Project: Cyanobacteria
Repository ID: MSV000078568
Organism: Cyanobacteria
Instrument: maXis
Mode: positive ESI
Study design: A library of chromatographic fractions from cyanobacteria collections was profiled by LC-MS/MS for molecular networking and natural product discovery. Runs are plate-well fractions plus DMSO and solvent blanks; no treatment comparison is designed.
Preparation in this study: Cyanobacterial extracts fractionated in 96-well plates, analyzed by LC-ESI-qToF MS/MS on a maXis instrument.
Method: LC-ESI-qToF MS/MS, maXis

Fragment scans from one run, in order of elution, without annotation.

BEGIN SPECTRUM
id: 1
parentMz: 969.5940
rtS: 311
pic 355.316 / 999
pic 349.325 / 732
pic 331.306 / 561
pic 373.337 / 543
pic 687.684 / 396
pic 315.267 / 317
pic 303.261 / 315
pic 663.670 / 314
pic 367.337 / 295
pic 379.361 / 272
END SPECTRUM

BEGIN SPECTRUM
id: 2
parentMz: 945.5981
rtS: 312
pic 355.238 / 999
pic 315.196 / 726
pic 285.177 / 662
pic 349.246 / 614
pic 303.194 / 556
pic 373.253 / 533
pic 331.231 / 519
pic 307.230 / 462
pic 659.531 / 441
pic 325.241 / 424
END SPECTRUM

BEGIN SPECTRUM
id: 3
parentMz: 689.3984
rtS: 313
pic 357.283 / 999
pic 379.268 / 550
pic 358.288 / 456
pic 251.155 / 205
pic 355.271 / 191
pic 229.172 / 160
pic 270.219 / 148
pic 271.222 / 148
pic 380.269 / 142
pic 309.214 / 119
END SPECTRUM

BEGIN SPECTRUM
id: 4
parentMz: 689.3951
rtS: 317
pic 357.202 / 999
pic 311.158 / 475
pic 358.206 / 357
pic 379.181 / 267
pic 339.190 / 183
pic 373.173 / 170
pic 340.198 / 142
pic 380.186 / 128
pic 229.125 / 119
pic 312.164 / 116
END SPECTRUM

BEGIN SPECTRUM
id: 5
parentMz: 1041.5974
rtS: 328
pic 373.167 / 999
pic 355.154 / 848
pic 275.094 / 696
pic 293.102 / 516
pic 374.170 / 496
pic 356.159 / 326
pic 591.295 / 270
pic 689.376 / 262
pic 294.110 / 227
pic 375.175 / 179
END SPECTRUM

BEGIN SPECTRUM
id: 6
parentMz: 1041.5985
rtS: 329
pic 355.157 / 999
pic 275.093 / 911
pic 373.168 / 793
pic 591.295 / 362
pic 689.372 / 353
pic 293.104 / 338
pic 391.175 / 306
pic 379.186 / 285
pic 374.173 / 282
pic 276.098 / 272
END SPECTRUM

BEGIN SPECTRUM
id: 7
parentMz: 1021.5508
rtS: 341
pic 373.169 / 999
pic 355.156 / 691
pic 374.166 / 347
pic 195.030 / 336
pic 1021.553 / 332
pic 356.154 / 223
pic 551.275 / 210
pic 214.048 / 174
pic 377.204 / 174
pic 495.228 / 168
END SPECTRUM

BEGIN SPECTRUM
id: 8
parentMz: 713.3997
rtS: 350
pic 379.186 / 999
pic 173.016 / 332
pic 380.188 / 262
pic 361.170 / 148
pic 387.251 / 144
pic 379.250 / 125
pic 377.224 / 116
pic 335.226 / 103
pic 375.182 / 98
pic 381.198 / 97
END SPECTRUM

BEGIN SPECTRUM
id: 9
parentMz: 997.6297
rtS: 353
pic 351.182 / 999
pic 333.169 / 669
pic 373.169 / 462
pic 379.177 / 428
pic 369.197 / 408
pic 357.173 / 384
pic 251.094 / 368
pic 352.191 / 362
pic 229.078 / 280
pic 269.105 / 259
END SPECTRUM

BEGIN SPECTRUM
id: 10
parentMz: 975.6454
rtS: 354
pic 351.183 / 999
pic 333.173 / 754
pic 505.282 / 322
pic 369.195 / 304
pic 545.309 / 301
pic 251.096 / 224
pic 645.405 / 217
pic 269.106 / 194
pic 211.065 / 187
pic 229.078 / 174
END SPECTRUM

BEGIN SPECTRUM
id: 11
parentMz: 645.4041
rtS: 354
pic 335.218 / 999
pic 207.099 / 260
pic 247.130 / 233
pic 336.221 / 211
pic 317.208 / 143
pic 318.213 / 49
pic 248.134 / 43
pic 208.102 / 42
pic 175.108 / 41
pic 351.176 / 41
END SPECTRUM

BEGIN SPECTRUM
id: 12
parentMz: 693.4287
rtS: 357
pic 359.219 / 999
pic 357.203 / 474
pic 381.203 / 364
pic 360.223 / 332
pic 230.126 / 290
pic 379.188 / 241
pic 189.086 / 233
pic 173.019 / 208
pic 357.166 / 169
pic 383.214 / 145
END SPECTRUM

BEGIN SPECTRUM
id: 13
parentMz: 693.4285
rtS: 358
pic 359.219 / 999
pic 230.127 / 244
pic 360.222 / 234
pic 357.203 / 220
pic 381.199 / 203
pic 189.086 / 143
pic 358.205 / 93
pic 271.127 / 89
pic 382.202 / 88
pic 272.131 / 77
END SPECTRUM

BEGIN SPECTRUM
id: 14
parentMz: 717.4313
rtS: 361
pic 381.201 / 999
pic 382.202 / 326
pic 363.188 / 319
pic 211.068 / 254
pic 405.261 / 172
pic 252.110 / 141
pic 282.115 / 141
pic 383.219 / 139
pic 384.226 / 139
pic 263.099 / 110
END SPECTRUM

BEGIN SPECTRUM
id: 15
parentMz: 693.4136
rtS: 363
pic 359.219 / 999
pic 271.130 / 380
pic 360.219 / 202
pic 341.206 / 161
pic 342.215 / 95
pic 357.203 / 74
pic 189.084 / 49
pic 191.064 / 49
pic 293.109 / 49
pic 275.095 / 47
END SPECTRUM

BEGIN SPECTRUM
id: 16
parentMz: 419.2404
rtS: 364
pic 219.098 / 999
pic 419.244 / 380
pic 343.225 / 371
pic 179.064 / 301
pic 273.146 / 262
pic 220.104 / 206
pic 193.080 / 185
pic 375.168 / 147
pic 178.096 / 145
pic 247.127 / 140
END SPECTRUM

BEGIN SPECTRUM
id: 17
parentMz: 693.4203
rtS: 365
pic 359.218 / 999
pic 271.128 / 255
pic 381.201 / 200
pic 341.209 / 162
pic 382.207 / 128
pic 229.083 / 127
pic 193.079 / 125
pic 691.298 / 125
pic 288.130 / 122
pic 361.166 / 122
END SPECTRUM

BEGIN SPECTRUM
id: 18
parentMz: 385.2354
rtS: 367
pic 385.234 / 999
pic 297.146 / 330
pic 216.105 / 213
pic 365.209 / 99
pic 383.214 / 91
pic 278.180 / 87
pic 245.103 / 85
pic 313.871 / 85
pic 365.152 / 85
pic 294.120 / 80
END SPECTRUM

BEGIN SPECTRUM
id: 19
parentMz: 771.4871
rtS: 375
pic 771.486 / 999
pic 110.977 / 100
pic 328.202 / 95
pic 375.217 / 95
pic 359.145 / 94
pic 444.224 / 94
pic 413.254 / 90
pic 390.214 / 87
pic 469.130 / 86
pic 243.097 / 84
END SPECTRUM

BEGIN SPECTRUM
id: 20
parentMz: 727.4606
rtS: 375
pic 727.462 / 999
pic 357.169 / 129
pic 436.219 / 106
pic 450.285 / 101
pic 196.036 / 97
pic 347.172 / 96
pic 151.004 / 94
pic 369.195 / 92
pic 601.145 / 92
pic 382.215 / 85
END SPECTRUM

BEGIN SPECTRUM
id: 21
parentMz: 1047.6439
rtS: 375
pic 375.183 / 999
pic 357.172 / 819
pic 235.062 / 350
pic 553.283 / 319
pic 376.187 / 303
pic 363.184 / 254
pic 554.275 / 232
pic 253.073 / 227
pic 693.398 / 207
pic 694.399 / 190
END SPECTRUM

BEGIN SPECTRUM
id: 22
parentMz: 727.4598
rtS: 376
pic 727.458 / 999
pic 385.229 / 106
pic 365.203 / 88
pic 363.222 / 80
pic 386.230 / 80
pic 177.078 / 73
pic 276.135 / 71
pic 278.133 / 71
pic 311.175 / 71
pic 432.187 / 71
END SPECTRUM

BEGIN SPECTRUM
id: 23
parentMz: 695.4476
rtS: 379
pic 359.218 / 999
pic 360.222 / 296
pic 191.067 / 219
pic 341.207 / 181
pic 381.200 / 125
pic 215.139 / 120
pic 363.195 / 67
pic 383.213 / 52
pic 231.097 / 49
pic 213.044 / 45
END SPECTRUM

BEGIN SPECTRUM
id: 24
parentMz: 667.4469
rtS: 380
pic 257.106 / 999
pic 353.199 / 990
pic 335.187 / 857
pic 239.094 / 607
pic 371.209 / 510
pic 275.116 / 385
pic 439.236 / 260
pic 375.181 / 234
pic 336.193 / 227
pic 354.202 / 223
END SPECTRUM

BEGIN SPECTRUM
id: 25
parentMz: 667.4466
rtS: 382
pic 257.106 / 999
pic 335.187 / 972
pic 353.200 / 850
pic 371.210 / 488
pic 275.117 / 444
pic 239.095 / 350
pic 336.195 / 231
pic 258.108 / 204
pic 235.130 / 191
pic 359.218 / 185
END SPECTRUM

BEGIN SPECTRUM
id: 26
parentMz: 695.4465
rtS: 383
pic 359.217 / 999
pic 361.234 / 568
pic 191.066 / 480
pic 381.199 / 449
pic 383.214 / 374
pic 360.218 / 372
pic 385.232 / 328
pic 362.233 / 239
pic 341.208 / 207
pic 363.199 / 190
END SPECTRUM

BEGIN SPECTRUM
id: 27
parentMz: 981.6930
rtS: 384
pic 667.444 / 999
pic 353.199 / 872
pic 257.107 / 845
pic 335.190 / 766
pic 239.095 / 590
pic 668.450 / 476
pic 535.328 / 470
pic 371.209 / 396
pic 275.116 / 388
pic 359.216 / 364
END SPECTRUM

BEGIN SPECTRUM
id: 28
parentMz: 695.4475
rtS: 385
pic 359.219 / 999
pic 385.233 / 854
pic 361.233 / 779
pic 383.215 / 707
pic 191.070 / 460
pic 177.050 / 378
pic 381.199 / 283
pic 257.111 / 243
pic 341.210 / 242
pic 360.222 / 234
END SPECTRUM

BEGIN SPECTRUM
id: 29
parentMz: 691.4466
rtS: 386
pic 359.215 / 999
pic 191.063 / 288
pic 239.093 / 248
pic 257.108 / 248
pic 375.188 / 236
pic 381.205 / 194
pic 251.091 / 186
pic 295.119 / 178
pic 355.168 / 174
pic 361.239 / 174
END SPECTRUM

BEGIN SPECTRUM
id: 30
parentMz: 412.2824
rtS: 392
pic 412.280 / 999
pic 337.234 / 718
pic 185.079 / 481
pic 207.099 / 343
pic 394.270 / 328
pic 338.244 / 303
pic 269.175 / 276
pic 298.182 / 233
pic 198.089 / 231
pic 301.162 / 169
END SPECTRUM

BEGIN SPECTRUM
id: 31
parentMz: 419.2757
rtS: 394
pic 419.275 / 999
pic 219.097 / 241
pic 246.121 / 238
pic 338.243 / 226
pic 386.235 / 159
pic 167.063 / 148
pic 417.216 / 137
pic 385.228 / 125
pic 265.144 / 114
pic 126.090 / 101
END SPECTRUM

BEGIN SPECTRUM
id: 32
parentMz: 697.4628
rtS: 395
pic 361.236 / 999
pic 385.235 / 956
pic 359.217 / 766
pic 193.083 / 487
pic 383.215 / 473
pic 381.199 / 315
pic 215.062 / 166
pic 233.113 / 147
pic 217.080 / 146
pic 232.139 / 135
END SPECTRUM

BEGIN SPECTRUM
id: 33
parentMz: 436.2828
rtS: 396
pic 337.234 / 999
pic 436.280 / 279
pic 207.097 / 260
pic 338.235 / 259
pic 310.176 / 192
pic 211.061 / 164
pic 419.400 / 146
pic 229.072 / 141
pic 350.205 / 134
pic 263.232 / 130
END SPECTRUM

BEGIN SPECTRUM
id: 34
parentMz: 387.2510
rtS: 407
pic 387.248 / 999
pic 385.294 / 212
pic 257.117 / 173
pic 385.238 / 142
pic 311.255 / 92
pic 216.108 / 70
pic 261.093 / 54
pic 233.111 / 47
pic 215.104 / 46
pic 175.070 / 44
END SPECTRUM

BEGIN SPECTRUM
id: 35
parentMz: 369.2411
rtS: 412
pic 369.242 / 999
pic 336.318 / 110
pic 227.937 / 95
pic 271.314 / 94
pic 183.130 / 89
pic 271.173 / 89
pic 283.202 / 89
pic 367.705 / 84
pic 355.214 / 83
pic 276.198 / 80
END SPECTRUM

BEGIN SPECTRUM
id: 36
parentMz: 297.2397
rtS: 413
pic 297.239 / 999
pic 235.205 / 121
pic 167.142 / 104
pic 171.014 / 94
pic 234.229 / 94
pic 214.912 / 92
pic 271.084 / 86
pic 295.227 / 84
pic 279.107 / 80
pic 140.986 / 77
END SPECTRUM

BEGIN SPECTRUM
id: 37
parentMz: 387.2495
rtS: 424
pic 387.250 / 999
pic 259.131 / 504
pic 369.236 / 239
pic 219.098 / 184
pic 385.232 / 148
pic 255.171 / 130
pic 215.139 / 125
pic 370.236 / 122
pic 177.051 / 116
pic 299.160 / 113
END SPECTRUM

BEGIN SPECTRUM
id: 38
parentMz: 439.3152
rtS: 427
pic 439.318 / 999
pic 310.176 / 359
pic 311.184 / 215
pic 421.287 / 149
pic 420.286 / 135
pic 350.210 / 125
pic 309.207 / 123
pic 393.198 / 110
pic 298.171 / 93
pic 369.254 / 78
END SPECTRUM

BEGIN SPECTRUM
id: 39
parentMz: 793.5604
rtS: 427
pic 377.230 / 999
pic 378.230 / 187
pic 379.236 / 97
pic 310.178 / 73
pic 438.294 / 66
pic 439.316 / 60
pic 440.292 / 55
pic 212.106 / 51
pic 691.420 / 51
pic 719.751 / 51
END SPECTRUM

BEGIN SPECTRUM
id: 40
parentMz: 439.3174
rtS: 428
pic 439.318 / 999
pic 310.179 / 127
pic 311.179 / 81
pic 350.208 / 59
pic 437.265 / 48
pic 339.157 / 45
pic 309.200 / 38
pic 351.112 / 38
pic 425.343 / 36
pic 365.282 / 36
END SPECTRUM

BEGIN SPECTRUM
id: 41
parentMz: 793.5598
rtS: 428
pic 377.229 / 999
pic 378.232 / 337
pic 438.294 / 142
pic 379.237 / 58
pic 439.314 / 52
pic 393.284 / 43
pic 439.251 / 41
pic 181.019 / 40
pic 298.056 / 39
pic 257.902 / 37
END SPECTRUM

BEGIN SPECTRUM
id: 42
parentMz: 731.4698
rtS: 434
pic 377.230 / 999
pic 378.229 / 242
pic 379.239 / 153
pic 297.183 / 91
pic 362.188 / 91
pic 139.036 / 84
pic 424.218 / 77
pic 710.421 / 77
pic 215.120 / 74
pic 249.023 / 74
END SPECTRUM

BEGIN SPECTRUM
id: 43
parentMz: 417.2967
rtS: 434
pic 417.296 / 999
pic 335.202 / 67
pic 414.274 / 54
pic 119.092 / 34
pic 301.211 / 33
pic 239.992 / 32
pic 223.083 / 32
pic 332.344 / 31
pic 245.087 / 31
pic 314.251 / 28
END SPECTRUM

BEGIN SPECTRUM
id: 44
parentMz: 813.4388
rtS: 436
pic 813.437 / 999
pic 377.227 / 228
pic 811.421 / 211
pic 374.209 / 194
pic 462.296 / 156
pic 494.564 / 152
pic 809.505 / 116
pic 463.302 / 113
pic 460.278 / 110
pic 777.424 / 105
END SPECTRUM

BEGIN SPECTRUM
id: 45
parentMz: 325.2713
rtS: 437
pic 325.271 / 999
pic 277.175 / 120
pic 249.189 / 82
pic 137.061 / 64
pic 323.255 / 51
pic 265.244 / 45
pic 137.133 / 43
pic 208.906 / 38
pic 183.141 / 37
pic 192.783 / 34
END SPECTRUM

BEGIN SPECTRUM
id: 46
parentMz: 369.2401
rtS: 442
pic 369.239 / 999
pic 367.223 / 26
pic 195.120 / 25
pic 157.076 / 22
pic 337.308 / 21
pic 158.105 / 20
pic 239.064 / 20
pic 268.261 / 20
pic 292.790 / 20
pic 253.113 / 20
END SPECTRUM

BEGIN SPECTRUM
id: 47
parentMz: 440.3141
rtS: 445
pic 440.313 / 999
pic 297.205 / 235
pic 422.297 / 220
pic 326.208 / 170
pic 312.191 / 140
pic 365.265 / 126
pic 185.078 / 106
pic 371.157 / 92
pic 296.203 / 88
pic 438.327 / 88
END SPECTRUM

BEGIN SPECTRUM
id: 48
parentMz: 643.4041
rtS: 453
pic 341.178 / 999
pic 342.183 / 235
pic 347.193 / 125
pic 343.182 / 82
pic 359.186 / 60
pic 345.172 / 54
pic 325.195 / 48
pic 347.244 / 36
pic 127.116 / 34
pic 224.020 / 32
END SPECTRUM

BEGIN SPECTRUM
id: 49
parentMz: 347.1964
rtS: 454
pic 347.195 / 999
pic 341.174 / 133
pic 345.198 / 109
pic 121.062 / 88
pic 131.079 / 86
pic 158.852 / 86
pic 141.077 / 85
pic 263.189 / 85
pic 109.102 / 83
pic 172.128 / 83
END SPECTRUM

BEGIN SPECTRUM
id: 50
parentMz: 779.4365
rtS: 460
pic 779.433 / 999
pic 535.261 / 253
pic 225.068 / 247
pic 153.052 / 240
pic 777.465 / 238
pic 775.445 / 234
pic 310.180 / 232
pic 454.230 / 193
pic 539.262 / 191
pic 511.254 / 183
END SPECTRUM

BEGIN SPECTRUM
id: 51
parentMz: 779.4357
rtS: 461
pic 779.433 / 999
pic 392.310 / 121
pic 581.317 / 88
pic 453.219 / 81
pic 471.229 / 72
pic 776.460 / 71
pic 733.391 / 69
pic 693.361 / 68
pic 621.340 / 63
pic 511.260 / 62
END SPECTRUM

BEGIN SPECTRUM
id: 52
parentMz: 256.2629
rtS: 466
pic 256.262 / 999
pic 236.082 / 32
pic 241.142 / 32
pic 197.135 / 29
pic 178.093 / 27
pic 223.136 / 27
pic 224.070 / 27
pic 145.102 / 26
pic 46.050 / 26
pic 109.097 / 26
END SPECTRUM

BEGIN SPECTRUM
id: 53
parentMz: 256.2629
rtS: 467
pic 256.263 / 999
pic 118.870 / 25
pic 206.088 / 21
pic 170.983 / 20
pic 231.057 / 20
pic 245.112 / 20
pic 245.141 / 20
pic 252.029 / 20
pic 205.018 / 19
pic 226.131 / 19
END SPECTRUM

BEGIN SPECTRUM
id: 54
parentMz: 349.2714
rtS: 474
pic 349.270 / 999
pic 347.255 / 159
pic 333.280 / 135
pic 347.199 / 118
pic 303.187 / 100
pic 293.181 / 88
pic 285.173 / 85
pic 199.114 / 84
pic 141.125 / 75
pic 302.221 / 74
END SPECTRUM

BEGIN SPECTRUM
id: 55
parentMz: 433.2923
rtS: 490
pic 433.291 / 999
pic 415.279 / 141
pic 249.089 / 93
pic 395.211 / 93
pic 180.059 / 88
pic 236.025 / 88
pic 321.113 / 86
pic 401.683 / 86
pic 388.262 / 83
pic 379.217 / 82
END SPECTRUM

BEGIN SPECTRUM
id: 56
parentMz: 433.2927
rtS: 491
pic 433.292 / 999
pic 226.951 / 121
pic 415.284 / 110
pic 251.162 / 54
pic 347.213 / 40
pic 431.786 / 35
pic 178.019 / 34
pic 431.245 / 34
pic 173.069 / 34
pic 387.245 / 34
END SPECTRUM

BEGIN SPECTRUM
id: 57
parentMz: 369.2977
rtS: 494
pic 369.296 / 999
pic 281.177 / 158
pic 317.193 / 84
pic 300.192 / 83
pic 299.189 / 74
pic 303.187 / 68
pic 288.046 / 59
pic 325.206 / 58
pic 166.999 / 55
pic 125.069 / 54
END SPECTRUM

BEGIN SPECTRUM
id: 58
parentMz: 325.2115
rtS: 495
pic 325.211 / 999
pic 243.231 / 244
pic 280.213 / 242
pic 318.201 / 175
pic 299.186 / 167
pic 323.214 / 159
pic 280.717 / 145
pic 289.732 / 132
pic 289.341 / 116
pic 271.711 / 114
END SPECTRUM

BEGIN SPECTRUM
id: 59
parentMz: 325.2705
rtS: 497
pic 325.271 / 999
pic 281.176 / 113
pic 317.202 / 56
pic 271.716 / 51
pic 289.231 / 44
pic 252.174 / 42
pic 283.148 / 36
pic 298.723 / 36
pic 262.716 / 31
pic 323.164 / 31
END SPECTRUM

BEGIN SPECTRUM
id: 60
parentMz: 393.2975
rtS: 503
pic 263.163 / 999
pic 393.296 / 896
pic 375.289 / 340
pic 264.165 / 270
pic 391.277 / 199
pic 262.152 / 177
pic 177.124 / 153
pic 291.192 / 123
pic 233.184 / 100
pic 362.196 / 98
END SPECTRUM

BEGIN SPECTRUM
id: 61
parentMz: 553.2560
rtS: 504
pic 553.257 / 999
pic 551.275 / 140
pic 485.135 / 87
pic 550.247 / 72
pic 551.373 / 70
pic 405.167 / 68
pic 537.814 / 62
pic 396.709 / 61
pic 398.733 / 58
pic 464.877 / 56
END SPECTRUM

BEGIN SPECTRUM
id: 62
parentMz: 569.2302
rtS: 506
pic 569.229 / 999
pic 226.950 / 184
pic 362.925 / 124
pic 294.939 / 102
pic 430.910 / 70
pic 409.194 / 66
pic 422.707 / 65
pic 131.073 / 63
pic 278.821 / 58
pic 395.243 / 57
END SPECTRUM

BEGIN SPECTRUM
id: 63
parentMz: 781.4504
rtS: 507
pic 781.446 / 999
pic 351.141 / 120
pic 373.158 / 108
pic 779.527 / 107
pic 138.027 / 104
pic 695.377 / 103
pic 473.226 / 101
pic 583.326 / 98
pic 195.101 / 95
pic 404.180 / 94
END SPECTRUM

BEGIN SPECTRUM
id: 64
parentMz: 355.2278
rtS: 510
pic 355.228 / 999
pic 155.104 / 110
pic 201.079 / 107
pic 197.074 / 103
pic 353.260 / 99
pic 149.098 / 94
pic 353.356 / 92
pic 297.270 / 86
pic 121.101 / 80
pic 101.043 / 77
END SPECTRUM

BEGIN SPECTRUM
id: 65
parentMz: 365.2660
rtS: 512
pic 235.130 / 999
pic 365.263 / 287
pic 363.289 / 115
pic 347.253 / 78
pic 213.261 / 75
pic 348.265 / 67
pic 155.106 / 65
pic 123.040 / 62
pic 163.112 / 60
pic 349.256 / 59
END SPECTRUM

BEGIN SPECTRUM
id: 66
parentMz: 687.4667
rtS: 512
pic 355.227 / 999
pic 356.229 / 183
pic 357.226 / 136
pic 323.196 / 65
pic 185.096 / 46
pic 237.167 / 43
pic 252.130 / 43
pic 229.026 / 42
pic 265.011 / 41
pic 235.142 / 39
END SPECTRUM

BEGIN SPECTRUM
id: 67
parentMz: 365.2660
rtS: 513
pic 235.129 / 999
pic 365.266 / 530
pic 236.134 / 287
pic 263.159 / 206
pic 363.285 / 203
pic 165.086 / 145
pic 158.961 / 138
pic 193.120 / 135
pic 363.177 / 103
pic 363.239 / 100
END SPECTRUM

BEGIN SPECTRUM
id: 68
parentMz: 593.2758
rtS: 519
pic 593.274 / 999
pic 533.253 / 237
pic 534.261 / 167
pic 506.225 / 77
pic 547.231 / 70
pic 505.221 / 65
pic 460.220 / 63
pic 545.264 / 63
pic 546.245 / 59
pic 388.396 / 58
END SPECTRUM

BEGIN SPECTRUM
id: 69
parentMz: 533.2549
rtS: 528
pic 533.254 / 999
pic 515.245 / 436
pic 516.249 / 188
pic 500.218 / 133
pic 477.234 / 61
pic 505.254 / 55
pic 501.219 / 52
pic 486.204 / 49
pic 459.236 / 49
pic 471.251 / 48
END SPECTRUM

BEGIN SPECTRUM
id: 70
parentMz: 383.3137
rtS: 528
pic 383.313 / 999
pic 313.205 / 141
pic 295.195 / 110
pic 381.292 / 57
pic 296.198 / 53
pic 331.216 / 40
pic 269.194 / 35
pic 367.337 / 34
pic 360.253 / 30
pic 314.203 / 28
END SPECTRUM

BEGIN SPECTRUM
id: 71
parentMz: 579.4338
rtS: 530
pic 579.431 / 999
pic 301.209 / 928
pic 302.216 / 288
pic 576.376 / 108
pic 295.190 / 103
pic 128.056 / 94
pic 500.331 / 87
pic 546.894 / 86
pic 323.146 / 82
pic 510.983 / 81
END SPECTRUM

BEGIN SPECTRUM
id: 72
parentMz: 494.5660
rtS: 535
pic 494.564 / 999
pic 361.223 / 76
pic 333.710 / 67
pic 226.949 / 58
pic 107.084 / 56
pic 154.987 / 56
pic 359.213 / 56
pic 293.176 / 55
pic 480.655 / 54
pic 103.053 / 52
END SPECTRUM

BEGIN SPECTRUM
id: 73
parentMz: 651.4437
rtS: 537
pic 651.444 / 999
pic 295.147 / 188
pic 649.481 / 150
pic 602.435 / 140
pic 211.055 / 129
pic 448.287 / 124
pic 363.345 / 120
pic 422.286 / 120
pic 566.367 / 120
pic 243.946 / 116
END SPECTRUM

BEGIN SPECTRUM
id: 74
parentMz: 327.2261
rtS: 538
pic 327.226 / 999
pic 325.157 / 123
pic 313.201 / 75
pic 295.189 / 68
pic 325.267 / 67
pic 286.301 / 66
pic 150.096 / 60
pic 266.252 / 60
pic 254.151 / 58
pic 284.974 / 58
END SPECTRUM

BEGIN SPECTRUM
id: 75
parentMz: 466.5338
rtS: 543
pic 466.535 / 999
pic 423.331 / 31
pic 463.295 / 29
pic 424.824 / 26
pic 452.337 / 26
pic 463.785 / 26
pic 290.168 / 25
pic 232.928 / 24
pic 206.835 / 24
pic 401.234 / 24
END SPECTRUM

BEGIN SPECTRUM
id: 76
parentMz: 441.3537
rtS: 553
pic 441.353 / 999
pic 329.204 / 177
pic 425.302 / 132
pic 301.176 / 110
pic 426.283 / 110
pic 438.278 / 104
pic 299.194 / 101
pic 163.143 / 79
pic 371.210 / 79
pic 159.085 / 77
END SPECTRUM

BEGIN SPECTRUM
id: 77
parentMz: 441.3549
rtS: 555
pic 441.355 / 999
pic 141.055 / 51
pic 380.234 / 49
pic 129.056 / 46
pic 113.063 / 44
pic 173.015 / 43
pic 156.974 / 40
pic 399.207 / 40
pic 289.250 / 38
pic 313.276 / 38
END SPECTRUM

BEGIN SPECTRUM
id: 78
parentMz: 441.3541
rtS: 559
pic 441.355 / 999
pic 439.309 / 150
pic 260.886 / 91
pic 238.899 / 88
pic 371.168 / 87
pic 327.221 / 86
pic 425.376 / 80
pic 425.306 / 74
pic 266.180 / 73
pic 173.133 / 64
END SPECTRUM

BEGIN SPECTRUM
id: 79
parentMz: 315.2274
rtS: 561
pic 315.226 / 999
pic 272.263 / 190
pic 312.326 / 156
pic 313.327 / 152
pic 313.206 / 97
pic 271.258 / 94
pic 246.046 / 79
pic 205.056 / 73
pic 243.909 / 73
pic 135.050 / 71
END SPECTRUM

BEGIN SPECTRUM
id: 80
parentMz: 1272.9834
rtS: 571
pic 439.319 / 999
pic 440.322 / 274
pic 855.647 / 177
pic 441.330 / 138
pic 457.328 / 132
pic 856.648 / 129
pic 857.661 / 106
pic 182.143 / 76
pic 458.333 / 70
pic 226.949 / 61
END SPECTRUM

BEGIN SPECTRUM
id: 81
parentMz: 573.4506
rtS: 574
pic 573.449 / 999
pic 320.258 / 56
pic 158.961 / 53
pic 437.189 / 51
pic 171.025 / 50
pic 393.272 / 50
pic 135.053 / 48
pic 401.178 / 48
pic 417.104 / 48
pic 241.135 / 47
END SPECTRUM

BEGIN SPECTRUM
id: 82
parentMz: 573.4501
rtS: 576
pic 573.450 / 999
pic 228.051 / 68
pic 571.441 / 59
pic 158.962 / 58
pic 304.884 / 55
pic 329.136 / 55
pic 245.939 / 54
pic 301.219 / 54
pic 461.809 / 54
pic 515.849 / 54
END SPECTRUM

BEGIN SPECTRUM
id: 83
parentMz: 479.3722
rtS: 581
pic 479.372 / 999
pic 439.317 / 309
pic 377.266 / 190
pic 461.356 / 154
pic 336.264 / 121
pic 440.315 / 110
pic 352.253 / 105
pic 364.765 / 98
pic 447.331 / 98
pic 477.306 / 98
END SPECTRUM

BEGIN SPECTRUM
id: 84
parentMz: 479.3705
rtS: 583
pic 479.370 / 999
pic 439.315 / 284
pic 377.264 / 159
pic 207.096 / 120
pic 440.315 / 109
pic 263.297 / 85
pic 438.446 / 81
pic 288.918 / 79
pic 281.907 / 78
pic 137.063 / 75
END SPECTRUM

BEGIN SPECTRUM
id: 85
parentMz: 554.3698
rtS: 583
pic 554.373 / 999
pic 552.346 / 158
pic 551.902 / 136
pic 458.867 / 121
pic 82.939 / 106
pic 551.806 / 106
pic 135.048 / 101
pic 294.889 / 101
pic 440.733 / 99
pic 551.516 / 97
END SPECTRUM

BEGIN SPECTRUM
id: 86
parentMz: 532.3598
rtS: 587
pic 532.357 / 999
pic 226.953 / 240
pic 529.380 / 100
pic 529.874 / 86
pic 530.526 / 85
pic 175.131 / 73
pic 530.378 / 67
pic 425.327 / 54
pic 466.316 / 54
pic 201.048 / 52
END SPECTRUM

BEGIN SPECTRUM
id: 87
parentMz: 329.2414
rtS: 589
pic 329.242 / 999
pic 327.344 / 333
pic 326.341 / 275
pic 286.281 / 190
pic 285.278 / 102
pic 111.115 / 96
pic 327.186 / 77
pic 304.291 / 76
pic 240.968 / 75
pic 306.902 / 72
END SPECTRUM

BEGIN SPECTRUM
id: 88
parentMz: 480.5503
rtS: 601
pic 480.551 / 999
pic 441.338 / 113
pic 155.181 / 71
pic 236.151 / 69
pic 473.400 / 68
pic 166.090 / 63
pic 478.535 / 59
pic 153.046 / 57
pic 382.804 / 54
pic 315.701 / 51
END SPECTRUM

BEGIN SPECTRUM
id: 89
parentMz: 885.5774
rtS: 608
pic 495.297 / 999
pic 494.563 / 555
pic 496.302 / 288
pic 413.262 / 277
pic 495.563 / 264
pic 414.270 / 130
pic 496.561 / 130
pic 411.472 / 115
pic 226.954 / 92
pic 410.498 / 89
END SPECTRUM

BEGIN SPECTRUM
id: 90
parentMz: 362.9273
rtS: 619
pic 226.951 / 999
pic 158.964 / 439
pic 360.317 / 142
pic 361.232 / 93
pic 295.138 / 74
pic 159.993 / 68
pic 159.975 / 59
pic 320.866 / 58
pic 133.066 / 54
pic 261.118 / 54
END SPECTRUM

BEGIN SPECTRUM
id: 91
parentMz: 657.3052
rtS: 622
pic 657.304 / 999
pic 586.270 / 45
pic 585.289 / 42
pic 585.351 / 40
pic 522.862 / 38
pic 524.832 / 36
pic 386.860 / 36
pic 567.276 / 35
pic 558.342 / 34
pic 445.076 / 33
END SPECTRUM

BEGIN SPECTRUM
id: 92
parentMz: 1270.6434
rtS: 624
pic 635.320 / 999
pic 636.328 / 428
pic 226.952 / 275
pic 636.319 / 238
pic 158.964 / 175
pic 657.308 / 150
pic 517.325 / 137
pic 245.119 / 109
pic 291.223 / 102
pic 573.166 / 102
END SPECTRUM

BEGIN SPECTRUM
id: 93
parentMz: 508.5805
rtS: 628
pic 508.581 / 999
pic 226.951 / 165
pic 506.572 / 144
pic 467.344 / 140
pic 402.387 / 107
pic 270.319 / 101
pic 339.161 / 99
pic 505.351 / 99
pic 232.082 / 93
pic 256.264 / 93
END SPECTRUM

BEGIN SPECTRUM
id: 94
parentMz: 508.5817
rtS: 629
pic 508.581 / 999
pic 226.952 / 157
pic 256.297 / 136
pic 306.888 / 133
pic 270.311 / 127
pic 506.562 / 110
pic 90.973 / 80
pic 243.937 / 76
pic 253.881 / 76
pic 439.143 / 76
END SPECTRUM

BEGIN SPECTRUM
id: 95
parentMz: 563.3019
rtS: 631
pic 563.300 / 999
pic 447.219 / 122
pic 226.946 / 114
pic 535.309 / 105
pic 561.287 / 98
pic 535.268 / 95
pic 448.217 / 89
pic 435.252 / 86
pic 430.910 / 84
pic 362.925 / 76
END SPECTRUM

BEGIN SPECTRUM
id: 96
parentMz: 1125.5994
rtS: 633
pic 563.301 / 999
pic 564.305 / 567
pic 565.307 / 209
pic 562.287 / 67
pic 566.888 / 57
pic 226.954 / 56
pic 563.381 / 52
pic 987.821 / 36
pic 468.101 / 34
pic 550.769 / 34
END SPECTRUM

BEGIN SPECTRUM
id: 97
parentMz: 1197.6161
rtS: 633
pic 563.301 / 999
pic 635.319 / 632
pic 636.326 / 278
pic 226.948 / 246
pic 564.302 / 187
pic 565.313 / 159
pic 637.326 / 157
pic 634.882 / 127
pic 332.882 / 106
pic 323.046 / 104
END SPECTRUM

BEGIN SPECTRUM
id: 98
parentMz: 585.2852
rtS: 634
pic 585.281 / 999
pic 582.901 / 170
pic 226.950 / 122
pic 583.407 / 94
pic 362.921 / 87
pic 430.909 / 77
pic 582.396 / 66
pic 309.895 / 65
pic 582.609 / 59
pic 379.913 / 54
END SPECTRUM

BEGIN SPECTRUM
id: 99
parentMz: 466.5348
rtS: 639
pic 466.534 / 999
pic 226.952 / 44
pic 365.854 / 18
pic 463.294 / 16
pic 235.210 / 14
pic 271.311 / 14
pic 196.784 / 13
pic 345.196 / 13
pic 430.916 / 13
pic 214.255 / 13
END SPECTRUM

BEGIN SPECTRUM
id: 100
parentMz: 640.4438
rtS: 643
pic 640.439 / 999
pic 226.950 / 140
pic 345.276 / 125
pic 637.321 / 119
pic 574.804 / 113
pic 638.689 / 111
pic 235.138 / 99
pic 243.951 / 99
pic 269.190 / 99
pic 458.840 / 97
END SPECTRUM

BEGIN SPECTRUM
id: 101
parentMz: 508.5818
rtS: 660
pic 508.579 / 999
pic 306.902 / 96
pic 256.298 / 87
pic 506.559 / 77
pic 226.951 / 73
pic 469.359 / 72
pic 345.162 / 65
pic 254.281 / 62
pic 501.883 / 54
pic 372.162 / 53
END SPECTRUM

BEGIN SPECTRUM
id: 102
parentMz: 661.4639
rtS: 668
pic 661.463 / 999
pic 456.841 / 192
pic 524.831 / 136
pic 388.847 / 130
pic 320.871 / 110
pic 256.956 / 76
pic 313.268 / 76
pic 214.154 / 75
pic 186.883 / 73
pic 349.183 / 73
END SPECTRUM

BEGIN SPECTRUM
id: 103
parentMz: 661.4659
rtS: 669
pic 661.462 / 999
pic 524.827 / 70
pic 226.949 / 67
pic 362.923 / 64
pic 158.960 / 57
pic 456.830 / 51
pic 320.856 / 38
pic 635.374 / 33
pic 441.009 / 31
pic 211.093 / 27
END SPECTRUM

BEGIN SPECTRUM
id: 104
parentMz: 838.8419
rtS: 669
pic 226.950 / 999
pic 566.882 / 278
pic 702.852 / 241
pic 634.870 / 187
pic 430.915 / 140
pic 227.952 / 113
pic 294.937 / 112
pic 158.960 / 111
pic 498.894 / 80
pic 635.861 / 73
END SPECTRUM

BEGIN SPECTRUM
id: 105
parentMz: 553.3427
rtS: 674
pic 497.277 / 999
pic 498.278 / 332
pic 441.214 / 157
pic 499.291 / 87
pic 550.632 / 71
pic 553.347 / 61
pic 550.506 / 57
pic 551.609 / 48
pic 236.052 / 40
pic 551.044 / 39
END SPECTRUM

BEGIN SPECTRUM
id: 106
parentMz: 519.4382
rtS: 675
pic 519.440 / 999
pic 516.378 / 261
pic 270.323 / 152
pic 489.298 / 152
pic 268.297 / 143
pic 381.300 / 143
pic 153.029 / 136
pic 498.965 / 136
pic 226.955 / 133
pic 184.893 / 130
END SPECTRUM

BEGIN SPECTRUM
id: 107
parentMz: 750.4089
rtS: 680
pic 709.377 / 999
pic 711.378 / 584
pic 710.387 / 531
pic 226.953 / 207
pic 712.382 / 174
pic 747.867 / 125
pic 747.830 / 115
pic 693.345 / 99
pic 655.307 / 95
pic 746.857 / 84
END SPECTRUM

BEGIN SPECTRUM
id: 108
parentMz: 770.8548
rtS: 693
pic 226.951 / 999
pic 430.917 / 564
pic 362.925 / 318
pic 498.900 / 295
pic 158.963 / 262
pic 473.076 / 242
pic 566.885 / 173
pic 147.115 / 166
pic 416.998 / 152
pic 634.873 / 139
END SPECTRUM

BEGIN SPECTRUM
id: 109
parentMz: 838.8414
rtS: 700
pic 226.951 / 999
pic 566.890 / 740
pic 702.867 / 627
pic 430.912 / 304
pic 634.876 / 303
pic 770.852 / 221
pic 362.926 / 217
pic 498.900 / 216
pic 158.964 / 196
pic 567.882 / 157
END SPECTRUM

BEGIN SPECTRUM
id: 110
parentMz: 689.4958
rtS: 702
pic 689.498 / 999
pic 226.950 / 199
pic 686.436 / 137
pic 687.477 / 80
pic 566.911 / 67
pic 216.926 / 64
pic 687.438 / 63
pic 377.231 / 62
pic 685.425 / 59
pic 685.701 / 59
END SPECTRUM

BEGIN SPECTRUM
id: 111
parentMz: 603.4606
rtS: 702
pic 603.460 / 999
pic 601.528 / 220
pic 158.963 / 178
pic 601.452 / 159
pic 430.910 / 157
pic 109.098 / 115
pic 233.908 / 98
pic 294.931 / 98
pic 320.875 / 98
pic 556.441 / 94
END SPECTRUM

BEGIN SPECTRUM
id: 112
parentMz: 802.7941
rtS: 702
pic 226.952 / 999
pic 498.902 / 207
pic 430.911 / 178
pic 634.883 / 152
pic 800.566 / 131
pic 362.920 / 119
pic 566.893 / 119
pic 322.868 / 115
pic 158.963 / 113
pic 760.876 / 111
END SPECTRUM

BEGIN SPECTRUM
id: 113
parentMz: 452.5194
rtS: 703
pic 452.517 / 999
pic 158.962 / 97
pic 385.307 / 65
pic 450.359 / 51
pic 239.151 / 49
pic 408.176 / 48
pic 407.376 / 47
pic 259.026 / 45
pic 362.829 / 45
pic 227.766 / 44
END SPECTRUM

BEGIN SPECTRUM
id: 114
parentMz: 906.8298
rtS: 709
pic 226.950 / 999
pic 634.871 / 478
pic 362.924 / 371
pic 770.847 / 328
pic 702.855 / 295
pic 430.914 / 259
pic 498.900 / 215
pic 566.887 / 182
pic 838.823 / 179
pic 903.558 / 165
END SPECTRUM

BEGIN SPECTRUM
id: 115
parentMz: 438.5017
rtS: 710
pic 438.497 / 999
pic 371.171 / 130
pic 214.252 / 92
pic 242.273 / 81
pic 371.138 / 77
pic 302.174 / 75
pic 310.189 / 73
pic 215.212 / 71
pic 214.209 / 70
END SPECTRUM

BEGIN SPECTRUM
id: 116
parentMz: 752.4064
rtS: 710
pic 709.376 / 999
pic 711.374 / 679
pic 710.373 / 374
pic 226.950 / 340
pic 712.376 / 251
pic 158.961 / 238
pic 713.381 / 230
pic 749.502 / 138
pic 750.530 / 134
pic 709.549 / 128
END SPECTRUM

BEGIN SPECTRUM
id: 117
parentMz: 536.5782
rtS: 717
pic 536.577 / 999
pic 284.294 / 66
pic 226.950 / 57
pic 158.965 / 38
pic 534.329 / 30
pic 336.923 / 29
pic 533.819 / 29
pic 451.784 / 27
pic 494.538 / 23
pic 533.536 / 22
END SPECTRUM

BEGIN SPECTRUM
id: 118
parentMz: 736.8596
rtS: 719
pic 226.952 / 999
pic 430.914 / 474
pic 566.883 / 424
pic 362.925 / 210
pic 498.903 / 199
pic 158.959 / 186
pic 494.561 / 179
pic 734.548 / 153
pic 431.910 / 111
pic 423.318 / 109
END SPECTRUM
